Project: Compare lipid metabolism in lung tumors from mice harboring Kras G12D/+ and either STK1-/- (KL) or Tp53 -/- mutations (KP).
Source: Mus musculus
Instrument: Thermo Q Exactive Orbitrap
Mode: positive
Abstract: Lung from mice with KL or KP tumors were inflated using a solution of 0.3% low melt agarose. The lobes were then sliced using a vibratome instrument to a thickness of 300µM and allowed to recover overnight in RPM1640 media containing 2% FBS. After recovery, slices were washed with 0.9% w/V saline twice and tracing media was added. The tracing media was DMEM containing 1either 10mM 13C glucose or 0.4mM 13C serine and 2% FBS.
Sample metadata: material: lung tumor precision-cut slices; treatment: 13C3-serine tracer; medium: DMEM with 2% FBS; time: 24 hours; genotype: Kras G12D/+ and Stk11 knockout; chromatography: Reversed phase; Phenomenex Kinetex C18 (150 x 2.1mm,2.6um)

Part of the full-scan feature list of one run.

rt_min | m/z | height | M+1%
11.65 | 814.559 | 3.1e6 | -
11.65 | 678.543 | 2.7e6 | 39
11.65 | 736.584 | 2.7e6 | -
11.65 | 1446.090 | 1.8e6 | -
11.65 | 818.570 | 1.6e6 | -
11.65 | 604.538 | 1.1e6 | -
11.65 | 924.801 | 1.0e6 | -
11.65 | 947.787 | 9.2e5 | -
11.65 | 846.753 | 8.1e5 | -
11.65 | 726.509 | 7.8e5 | -
11.66 | 696.496 | 4.8e6 | 55
11.66 | 764.522 | 4.0e6 | -
11.66 | 762.506 | 2.0e6 | -
11.66 | 817.569 | 1.5e6 | -
11.66 | 907.794 | 1.4e6 | -
11.66 | 575.504 | 9.6e5 | -
11.67 | 543.548 | 5.9e6 | 45
11.67 | 1435.122 | 4.5e6 | 84
11.67 | 716.558 | 4.2e6 | 40
11.67 | 1509.111 | 3.4e6 | 58
11.67 | 518.493 | 3.2e6 | 34
11.67 | 740.522 | 2.4e6 | 49
11.67 | 722.513 | 2.1e6 | -
11.67 | 1470.052 | 1.6e6 | 71
11.67 | 1448.102 | 1.4e6 | 66
11.67 | 1500.098 | 1.1e6 | -
11.68 | 1472.104 | 2.4e6 | 97
11.68 | 1460.067 | 1.5e6 | -
11.68 | 537.507 | 9.7e5 | -
11.69 | 1476.097 | 2.3e6 | 120
11.69 | 770.509 | 1.7e6 | -
11.69 | 1473.068 | 1.2e6 | -
11.70 | 1109.820 | 1.2e6 | -
11.70 | 1524.110 | 1.1e6 | -
11.71 | 793.570 | 2.5e6 | -
11.71 | 536.503 | 2.2e6 | -
11.71 | 752.028 | 1.4e6 | -
11.71 | 1470.118 | 1.2e6 | -
11.73 | 698.512 | 1.6e6 | -
11.73 | 1396.037 | 1.4e6 | -
11.73 | 737.392 | 1.0e6 | -
11.73 | 1109.318 | 9.8e5 | -
11.73 | 732.293 | 7.7e5 | -
11.73 | 732.813 | 7.1e5 | -
11.75 | 1523.109 | 2.3e6 | -
11.76 | 794.570 | 3.1e6 | -
11.76 | 1110.320 | 1.9e6 | -
11.76 | 751.527 | 1.3e6 | -
11.76 | 702.587 | 1.1e6 | -
11.76 | 627.534 | 9.9e5 | -
11.76 | 699.515 | 9.0e5 | -
11.77 | 896.770 | 3.0e6 | 48
11.77 | 920.770 | 2.9e6 | -
11.77 | 846.754 | 2.2e6 | 53
11.77 | 947.780 | 1.8e6 | -
11.77 | 771.511 | 1.2e6 | -
11.77 | 704.594 | 1.2e6 | -
11.77 | 766.593 | 9.2e5 | -
11.78 | 766.574 | 6.3e6 | -
11.78 | 820.738 | 6.1e6 | -
11.78 | 906.790 | 2.7e6 | 76
11.78 | 900.802 | 2.5e6 | 75
11.78 | 577.519 | 1.4e6 | -
11.78 | 704.560 | 1.2e6 | -
11.79 | 770.569 | 3.2e6 | 53
11.79 | 840.574 | 2.0e6 | -
11.79 | 860.806 | 1.3e6 | -
11.79 | 856.584 | 8.5e5 | -
11.80 | 1497.071 | 4.2e6 | -
11.80 | 822.600 | 1.6e6 | 76
11.80 | 549.487 | 1.4e6 | -
11.80 | 844.526 | 1.2e6 | -
11.81 | 974.816 | 1.1e6 | -
11.82 | 717.590 | 5.6e6 | 53
11.82 | 768.553 | 1.9e6 | -
11.82 | 1511.152 | 1.8e6 | 116
11.82 | 1563.119 | 1.8e6 | -
11.82 | 841.578 | 1.6e6 | -
11.82 | 623.503 | 1.5e6 | -
11.83 | 1496.067 | 4.4e6 | -
11.83 | 1488.100 | 6.0e6 | -
11.83 | 1570.082 | 4.1e6 | 92
11.84 | 1484.069 | 1.9e6 | -
11.85 | 1496.108 | 2.1e6 | 60
11.85 | 1482.128 | 1.1e6 | -
11.86 | 1472.108 | 4.1e6 | 98
11.86 | 1494.128 | 1.5e6 | -
11.87 | 768.535 | 1.4e6 | -
11.89 | 1480.075 | 2.3e6 | 94
11.89 | 1504.075 | 1.3e6 | -
11.89 | 1505.039 | 1.1e6 | 117
11.89 | 1422.090 | 1.0e6 | -
11.90 | 1501.096 | 5.9e6 | -
11.90 | 1548.134 | 8.8e5 | -
11.91 | 1480.036 | 3.0e6 | 103
11.91 | 772.528 | 1.8e6 | -
11.92 | 781.556 | 5.9e6 | -
11.92 | 1472.068 | 1.9e6 | 98
11.92 | 1433.042 | 1.8e6 | 68
11.93 | 1456.037 | 4.6e6 | 99
11.93 | 842.626 | 3.7e6 | 64
11.93 | 600.507 | 2.0e6 | -
11.93 | 1436.069 | 1.3e6 | -
11.93 | 816.591 | 8.1e5 | -
11.94 | 1448.067 | 1.9e6 | 93
11.94 | 1506.090 | 9.8e5 | -
11.95 | 1475.127 | 5.3e6 | -
11.95 | 599.503 | 3.1e6 | -
11.95 | 648.496 | 2.7e6 | -
11.95 | 793.569 | 1.6e6 | 59
11.95 | 762.504 | 1.6e6 | 58
11.95 | 739.509 | 9.7e5 | -
11.95 | 796.524 | 8.2e5 | -
11.96 | 575.503 | 4.5e6 | 46
11.96 | 1424.105 | 3.0e6 | 86
11.96 | 1432.037 | 2.3e6 | -
11.96 | 649.499 | 1.9e6 | -
11.96 | 1483.094 | 1.5e6 | -
11.96 | 812.543 | 1.3e6 | -
11.96 | 1432.075 | 1.3e6 | -
11.96 | 1422.051 | 1.3e6 | -
11.96 | 1384.111 | 1.2e6 | 105
11.96 | 801.584 | 1.1e6 | -
11.97 | 754.574 | 2.7e6 | 51
11.97 | 698.511 | 1.9e6 | 57
11.97 | 714.540 | 1.9e6 | 64
11.97 | 743.578 | 1.8e6 | -
11.97 | 1486.083 | 1.4e6 | 89
11.97 | 1462.083 | 1.2e6 | -
11.97 | 1474.123 | 6.2e6 | -
11.97 | 1528.131 | 4.7e6 | 103
11.97 | 1549.101 | 4.3e6 | -
11.97 | 1614.147 | 3.5e6 | 100
11.97 | 1509.164 | 2.3e6 | 99
11.97 | 738.506 | 2.0e6 | -
11.97 | 750.595 | 1.8e6 | -
11.97 | 650.512 | 1.5e6 | 32
11.97 | 730.574 | 1.4e6 | -
11.97 | 1508.061 | 1.0e6 | -
11.97 | 1439.086 | 9.6e5 | -
11.97 | 818.627 | 5.6e5 | -
11.98 | 1616.161 | 6.2e6 | 76
11.98 | 1554.147 | 5.4e6 | 97
11.98 | 1438.122 | 2.0e6 | 87
11.98 | 1499.127 | 1.8e6 | -
11.98 | 843.585 | 1.2e6 | -
11.98 | 769.594 | 1.1e6 | -
11.98 | 934.822 | 1.0e6 | -
11.98 | 908.770 | 8.8e5 | -
11.98 | 908.796 | 6.5e5 | -
11.98 | 778.573 | 6.0e5 | -
11.99 | 1525.100 | 5.4e6 | -
11.99 | 718.564 | 3.2e6 | -
11.99 | 910.822 | 1.4e6 | -
11.99 | 1572.100 | 1.3e6 | 117
11.99 | 1483.054 | 1.2e6 | 64
11.99 | 1561.184 | 7.9e5 | -
11.99 | 972.791 | 7.6e5 | -
12.00 | 792.590 | 4.1e6 | 50
12.00 | 830.567 | 4.0e6 | 81
12.00 | 704.522 | 3.2e6 | 48
12.00 | 717.628 | 2.1e6 | -
12.00 | 861.809 | 9.7e5 | -
12.00 | 1507.054 | 9.5e5 | -
12.00 | 1453.098 | 8.5e5 | -
12.00 | 1409.116 | 8.2e5 | -
12.01 | 921.773 | 5.4e6 | 31
12.01 | 820.738 | 5.2e6 | 52
12.01 | 900.801 | 4.4e6 | 84
12.01 | 1550.108 | 2.9e6 | 69
12.01 | 906.790 | 2.6e6 | 65
12.01 | 824.769 | 2.5e6 | 70
12.01 | 928.832 | 2.3e6 | 73
12.01 | 1498.125 | 2.2e6 | -
12.01 | 1513.103 | 2.1e6 | -
12.01 | 697.592 | 2.0e6 | 56
12.01 | 1462.123 | 1.7e6 | 85
12.01 | 755.539 | 1.4e6 | -
12.01 | 788.520 | 1.4e6 | -
12.01 | 720.608 | 1.3e6 | -
12.01 | 731.543 | 1.2e6 | -
12.01 | 1559.179 | 1.2e6 | -
12.01 | 974.818 | 1.0e6 | -
12.01 | 890.817 | 9.8e5 | -
12.01 | 605.550 | 9.4e5 | -
12.01 | 712.528 | 7.6e5 | -
12.01 | 750.541 | 6.3e5 | -
12.01 | 882.621 | 6.1e5 | -
12.02 | 1500.139 | 5.8e6 | -
12.02 | 970.786 | 2.9e6 | 51
12.02 | 896.771 | 2.8e6 | 91
12.02 | 522.597 | 2.1e6 | 39
12.02 | 840.575 | 1.9e6 | -
12.02 | 625.519 | 1.7e6 | -
12.02 | 859.604 | 1.6e6 | -
12.02 | 862.785 | 1.3e6 | -
12.02 | 815.553 | 1.2e6 | -
12.02 | 728.522 | 1.2e6 | -
12.02 | 949.725 | 1.0e6 | -
12.02 | 894.755 | 9.5e5 | 86
12.02 | 956.806 | 9.4e5 | -
12.02 | 829.555 | 9.3e5 | -
12.02 | 512.197 | 8.9e5 | -
12.02 | 924.802 | 8.1e5 | -
12.03 | 994.786 | 2.2e6 | 83
12.03 | 860.806 | 1.7e6 | -
12.03 | 808.774 | 1.4e6 | -
12.03 | 738.540 | 1.3e6 | -
12.03 | 551.503 | 1.2e6 | -
12.03 | 836.544 | 1.1e6 | -
12.03 | 813.546 | 1.0e6 | -
12.03 | 975.820 | 1.0e6 | -
12.03 | 813.770 | 8.7e5 | -
12.03 | 882.791 | 7.7e5 | 60
12.03 | 627.535 | 6.5e5 | -
12.03 | 762.528 | 6.3e5 | -
12.03 | 549.488 | 5.9e5 | -
12.04 | 796.585 | 6.0e6 | 54
12.04 | 1458.089 | 1.7e6 | 94
12.04 | 780.590 | 1.3e6 | -
12.04 | 889.022 | 1.1e6 | -
12.04 | 601.519 | 1.1e6 | -
12.04 | 978.848 | 1.0e6 | -
12.04 | 951.821 | 9.0e5 | -
12.04 | 868.642 | 8.7e5 | -
12.04 | 930.839 | 8.0e5 | -
12.04 | 531.462 | 6.8e5 | -
12.04 | 1476.135 | 5.7e6 | 78
12.04 | 1464.140 | 1.7e6 | -
12.04 | 1434.127 | 1.5e6 | 74
12.04 | 604.493 | 6.3e5 | -
12.04 | 696.494 | 6.1e5 | -
12.05 | 1503.155 | 4.8e6 | 29
12.05 | 1574.153 | 3.7e6 | 82
12.05 | 1508.143 | 3.4e6 | -
12.05 | 740.555 | 2.8e6 | -
12.05 | 1548.138 | 2.8e6 | -
12.05 | 858.601 | 2.7e6 | -
12.05 | 1436.140 | 2.1e6 | 88
12.05 | 1522.122 | 2.0e6 | 75
12.05 | 768.590 | 1.6e6 | -
12.05 | 657.235 | 1.6e6 | -
12.05 | 1546.160 | 9.8e5 | -
12.05 | 586.523 | 8.7e5 | -
12.06 | 1480.131 | 6.3e6 | 88
12.06 | 1476.096 | 3.5e6 | 80
12.06 | 1440.101 | 3.4e6 | 79
12.06 | 1426.118 | 2.2e6 | 83
12.06 | 1485.162 | 1.1e6 | -
12.07 | 1408.074 | 3.1e6 | 100
12.07 | 1450.083 | 1.5e6 | 88
12.07 | 706.574 | 1.2e6 | -
12.08 | 1465.170 | 4.3e6 | 75
12.08 | 676.528 | 2.4e6 | 49
12.10 | 540.526 | 2.0e6 | -
12.10 | 1410.084 | 1.5e6 | 77
12.13 | 676.529 | 1.2e6 | -
12.15 | 1507.150 | 2.6e6 | -
12.17 | 704.558 | 3.6e6 | 60
12.17 | 1426.085 | 2.8e6 | 74
12.17 | 794.626 | 2.5e6 | -
12.17 | 721.557 | 2.0e6 | -
12.17 | 530.478 | 1.1e6 | -
12.17 | 1480.075 | 9.3e5 | -
12.18 | 1472.048 | 3.7e6 | 90
12.18 | 716.626 | 3.3e6 | -
12.19 | 1448.048 | 5.8e6 | 110
12.19 | 816.590 | 2.7e6 | -
12.19 | 754.537 | 1.9e6 | 61
12.20 | 746.509 | 2.6e6 | -
12.20 | 1551.155 | 1.3e6 | -
12.20 | 1561.177 | 1.2e6 | -
12.20 | 1424.047 | 1.2e6 | 135
12.20 | 609.524 | 7.7e5 | -
12.21 | 1434.089 | 4.6e6 | 95
12.21 | 757.622 | 4.6e6 | 50
12.21 | 553.568 | 4.6e6 | 34
12.21 | 1536.173 | 2.5e6 | 110
12.21 | 583.508 | 2.3e6 | 57
12.22 | 747.599 | 2.3e6 | -
12.22 | 730.538 | 1.6e6 | -
12.22 | 817.593 | 1.2e6 | -
12.23 | 1552.169 | 5.4e6 | 128
12.23 | 1508.106 | 5.2e6 | 104
12.23 | 1550.152 | 1.5e6 | -
12.23 | 1466.156 | 1.3e6 | -
12.23 | 1512.173 | 1.2e6 | -
12.23 | 765.599 | 1.1e6 | -
12.23 | 586.526 | 8.3e5 | -
12.24 | 571.579 | 3.5e6 | 35
12.24 | 1534.120 | 2.2e6 | -
12.24 | 1451.064 | 2.0e6 | -
12.24 | 1578.183 | 1.8e6 | 84
12.24 | 693.562 | 1.6e6 | -
12.24 | 822.601 | 1.3e6 | -
12.24 | 1426.057 | 1.0e6 | -
12.24 | 1500.090 | 8.7e5 | -
12.25 | 1567.151 | 2.0e6 | -
12.25 | 1513.177 | 1.0e6 | -
12.26 | 1462.115 | 5.1e6 | 61
12.26 | 729.553 | 2.9e6 | -
12.26 | 585.524 | 1.9e6 | -
12.26 | 1535.123 | 1.4e6 | -
12.27 | 1442.058 | 1.5e6 | 106
12.28 | 609.524 | 8.3e5 | -
12.28 | 781.558 | 7.1e5 | -
12.29 | 1452.103 | 3.6e6 | 101
12.29 | 798.541 | 1.6e6 | -
12.29 | 1468.076 | 1.4e6 | 100
12.29 | 1476.081 | 1.3e6 | 111
12.30 | 577.519 | 4.0e6 | 40
12.30 | 1482.146 | 3.9e6 | 98
12.30 | 730.574 | 1.7e6 | 39
12.30 | 704.525 | 1.7e6 | -
12.30 | 1436.068 | 9.0e5 | -
12.31 | 824.770 | 2.4e6 | -
12.31 | 1557.195 | 1.5e6 | -
12.31 | 780.553 | 1.2e6 | -
12.31 | 522.524 | 1.0e6 | -
12.31 | 740.522 | 3.5e6 | -
12.31 | 772.524 | 1.7e6 | 52
12.31 | 524.530 | 1.6e6 | -
12.31 | 688.527 | 1.1e6 | -
12.31 | 717.527 | 1.1e6 | -
12.31 | 882.791 | 9.0e5 | -
12.31 | 731.542 | 7.7e5 | -
12.32 | 556.494 | 4.3e6 | 37
12.32 | 816.588 | 1.3e6 | -
12.32 | 1561.140 | 1.2e6 | -
12.32 | 705.528 | 6.4e5 | -
12.32 | 523.528 | 6.0e5 | -
12.33 | 1513.137 | 3.1e6 | 54
12.33 | 1603.187 | 1.1e6 | -
12.33 | 674.512 | 7.9e5 | -
12.33 | 549.488 | 7.1e5 | -
12.34 | 580.493 | 2.0e6 | 41
12.34 | 1582.177 | 2.0e6 | 85
12.34 | 741.526 | 1.7e6 | -
12.34 | 1586.151 | 1.2e6 | 136
12.34 | 891.820 | 7.7e5 | -
12.34 | 862.785 | 6.6e5 | -
12.34 | 745.670 | 6.2e5 | -
12.35 | 732.590 | 6.0e6 | 48
12.35 | 1552.128 | 3.9e6 | 108
12.35 | 1563.209 | 1.6e6 | 100
12.35 | 1566.147 | 1.6e6 | -
12.35 | 1628.202 | 1.3e6 | 137
12.35 | 1501.141 | 1.3e6 | -
12.35 | 1558.120 | 1.3e6 | 81
12.35 | 1540.130 | 1.1e6 | -
12.35 | 924.802 | 8.8e5 | -
12.35 | 1511.085 | 8.6e5 | -
12.36 | 906.791 | 2.9e6 | -
12.36 | 1668.194 | 2.6e6 | 138
12.36 | 798.600 | 2.6e6 | 55
12.36 | 703.574 | 1.8e6 | 39
12.36 | 613.483 | 1.6e6 | 61
12.36 | 1537.193 | 1.6e6 | 74
12.36 | 708.545 | 1.2e6 | -
12.36 | 1592.163 | 1.0e6 | 115
12.36 | 812.543 | 1.0e6 | -
12.36 | 765.525 | 9.2e5 | -
12.36 | 821.742 | 8.0e5 | -
12.37 | 813.770 | 5.4e6 | 58
12.37 | 856.582 | 4.1e6 | 47
12.37 | 1526.112 | 3.6e6 | 108
12.37 | 745.621 | 3.2e6 | 45
12.37 | 680.525 | 1.9e6 | 51
12.37 | 802.625 | 1.8e6 | -
12.37 | 825.774 | 1.7e6 | -
12.37 | 1544.103 | 1.6e6 | 69
12.37 | 1584.098 | 1.3e6 | 123
12.37 | 902.808 | 1.2e6 | -
12.37 | 690.544 | 1.2e6 | -
12.37 | 884.770 | 1.0e6 | 72
12.37 | 1516.076 | 1.0e6 | 82
12.37 | 721.558 | 8.7e5 | -
12.37 | 1543.095 | 7.0e5 | -
12.38 | 762.543 | 4.4e6 | 52
12.38 | 1626.147 | 2.4e6 | 101
12.38 | 651.535 | 2.1e6 | -
12.38 | 778.565 | 1.0e6 | -
12.38 | 611.540 | 9.9e5 | -
12.38 | 934.823 | 7.4e5 | -
12.38 | 1589.224 | 7.3e5 | 96
12.38 | 1616.163 | 5.9e5 | -
12.38 | 1644.194 | 6.4e6 | 119
12.38 | 814.535 | 2.5e6 | 55
12.38 | 1580.199 | 1.9e6 | 47
12.38 | 1560.135 | 1.6e6 | -
12.38 | 776.617 | 1.5e6 | -
12.38 | 1537.141 | 1.4e6 | 80
12.38 | 1604.200 | 1.4e6 | 112
12.38 | 804.591 | 1.2e6 | -
12.38 | 1541.133 | 1.1e6 | -
12.38 | 1505.130 | 9.9e5 | -
12.38 | 912.830 | 6.6e5 | -
12.38 | 840.574 | 6.1e5 | -
12.39 | 1602.143 | 4.6e6 | 74
12.39 | 907.794 | 1.7e6 | -
